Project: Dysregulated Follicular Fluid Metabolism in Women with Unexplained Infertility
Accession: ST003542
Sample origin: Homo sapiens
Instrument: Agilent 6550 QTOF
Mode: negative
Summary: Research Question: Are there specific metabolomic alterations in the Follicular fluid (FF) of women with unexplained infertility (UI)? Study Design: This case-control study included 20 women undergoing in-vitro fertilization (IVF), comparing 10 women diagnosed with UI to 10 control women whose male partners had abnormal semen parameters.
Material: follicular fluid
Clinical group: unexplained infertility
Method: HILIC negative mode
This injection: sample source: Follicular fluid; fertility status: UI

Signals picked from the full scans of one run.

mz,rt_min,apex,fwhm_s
833.6218,4.25,5.0e3,20
299.2540,4.25,3.3e3,18
769.6091,4.25,2.1e3,18
921.5627,4.25,2.0e3,20
271.2234,4.31,1.9e4,24
857.6650,4.31,1.7e4,22
765.5562,4.31,1.3e4,22
638.9452,4.31,8.2e3,24
763.5423,4.31,7.6e3,27
793.5853,4.31,7.3e3,24
831.6470,4.31,7.3e3,27
859.6778,4.31,7.1e3,27
829.6340,4.31,6.6e3,22
791.5702,4.31,4.3e3,18
774.5382,4.31,3.5e3,18
803.6154,4.31,3.1e3,24
771.6260,4.31,2.6e3,16
807.6009,4.31,2.0e3,19
737.5285,4.40,8.3e4,20
747.5572,4.40,6.1e4,20
687.5362,4.40,2.1e4,20
750.5351,4.40,1.3e4,20
735.5121,4.40,1.2e4,24
745.5401,4.40,1.0e4,20
722.5042,4.40,9.7e3,20
775.5843,4.40,8.0e3,20
749.5537,4.40,6.4e3,20
709.4969,4.40,4.2e3,20
773.5683,4.40,4.1e3,20
776.5774,4.40,3.8e3,20
685.5193,4.40,3.3e3,18
340.1977,4.40,2.1e3,104
845.0201,4.40,1.8e3,109
321.2145,4.50,1.0e4,20
742.5303,4.50,5.3e3,20
719.5255,4.50,4.0e3,20
464.3082,4.50,3.8e3,24
726.5323,4.50,2.9e3,20
514.3011,4.50,2.5e3,20
588.3232,4.59,2.8e4,18
578.2944,4.59,1.6e4,18
528.3016,4.59,1.5e4,18
612.3219,4.59,5.6e3,12
588.9489,4.59,5.2e3,20
142.0629,4.59,3.6e3,18
602.2935,4.59,3.4e3,18
632.2536,4.59,2.4e3,18
480.9663,4.59,2.1e3,23
568.3558,4.65,1.7e5,14
558.3257,4.65,9.1e4,20
508.3348,4.65,8.8e4,14
566.3391,4.65,6.7e4,14
556.3067,4.65,4.1e4,17
506.3184,4.65,4.0e4,14
283.2594,4.65,4.3e3,20
614.2554,4.65,4.3e3,23
494.3192,4.65,2.7e3,12
128.9567,4.65,2.3e3,14
279.2283,4.65,2.2e3,17
281.2444,4.65,2.0e3,20
540.3257,4.70,6.7e5,14
480.3047,4.70,4.6e5,14
530.2967,4.70,3.4e5,14
564.3243,4.70,7.8e4,17
504.3031,4.70,4.6e4,17
554.2955,4.70,3.9e4,17
255.2288,4.70,1.5e4,19
624.2848,4.70,6.4e3,17
608.3106,4.70,3.4e3,19
604.2268,4.70,3.3e3,30
623.3346,4.70,3.1e3,14
606.2244,4.70,2.7e3,23
537.3242,4.70,2.5e3,12
538.3091,4.73,5.2e3,14
137.0220,4.73,4.6e3,17
552.3596,4.73,3.8e3,14
478.2870,4.73,3.4e3,14
492.3389,4.73,2.6e3,12
526.3415,4.78,5.6e3,10
466.3220,4.78,4.0e3,11
512.2927,4.78,3.6e3,11
452.2730,4.78,3.4e3,11
516.3133,4.78,3.1e3,11
788.9361,4.78,3.1e3,10
538.9533,4.82,5.4e3,14
249.0339,4.82,3.7e3,51
921.0339,4.82,2.1e3,102
915.0343,4.82,2.0e3,109
971.0383,4.82,2.0e3,102
687.0151,4.82,1.7e3,90
539.4249,4.87,4.4e3,17
430.9703,4.87,2.1e3,16
511.3934,4.87,2.1e3,7
901.0342,4.87,2.0e3,93
989.0436,4.87,1.9e3,49
853.0336,4.87,1.9e3,52
889.0321,4.87,1.9e3,112
835.0272,4.87,1.8e3,64
931.0367,4.89,2.1e3,90
825.0274,4.89,2.0e3,103
